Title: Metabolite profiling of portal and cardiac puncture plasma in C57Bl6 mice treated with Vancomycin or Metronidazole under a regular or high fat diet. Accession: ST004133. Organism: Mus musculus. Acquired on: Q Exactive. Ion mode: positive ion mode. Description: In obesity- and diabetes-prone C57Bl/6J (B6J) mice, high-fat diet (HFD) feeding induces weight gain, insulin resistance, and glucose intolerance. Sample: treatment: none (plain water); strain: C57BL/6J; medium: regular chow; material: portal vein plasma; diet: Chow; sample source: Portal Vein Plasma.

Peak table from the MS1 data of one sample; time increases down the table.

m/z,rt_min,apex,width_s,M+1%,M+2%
314.193,1.85,2.7e5,5,-,-
478.194,1.86,1.9e6,3,31,-
197.116,1.86,1.8e6,5,18,-
209.116,1.86,1.6e6,7,11,-
468.350,1.86,7.2e5,3,-,-
642.258,1.86,4.7e5,8,-,-
263.126,1.86,4.3e5,2,-,-
240.130,1.86,3.5e5,4,-,-
317.193,1.86,7.8e5,4,-,-
129.054,1.86,5.1e5,2,-,-
378.354,1.86,4.2e5,3,-,-
768.575,1.86,4.2e5,2,-,-
345.151,1.86,3.7e5,2,-,-
380.225,1.86,3.0e5,2,-,-
233.137,1.87,3.5e6,2,13,-
81.069,1.87,8.0e5,4,-,-
211.095,1.87,7.8e5,5,-,-
250.163,1.87,6.9e5,2,-,-
157.121,1.87,5.6e5,4,-,-
151.111,1.87,4.9e5,5,-,-
191.163,1.87,3.9e5,1,-,-
311.219,1.87,3.0e5,2,-,-
316.173,1.87,2.9e5,3,-,-
494.189,1.87,2.6e5,2,-,-
155.069,1.87,3.8e6,5,13,-
137.059,1.87,2.8e6,2,13,-
341.191,1.87,2.5e6,3,-,-
304.209,1.87,1.9e6,3,-,-
155.106,1.87,1.7e6,14,-,-
279.017,1.87,1.3e6,4,-,-
374.140,1.87,1.1e6,3,-,-
228.122,1.87,8.7e5,6,-,-
214.106,1.87,8.0e5,4,-,-
332.241,1.87,7.9e5,3,-,-
364.339,1.87,7.8e5,3,-,-
192.137,1.87,6.6e5,2,-,-
310.059,1.87,5.5e5,3,-,-
109.064,1.87,4.6e5,2,-,-
93.069,1.87,4.4e5,3,-,-
70.010,1.87,4.2e5,1,-,-
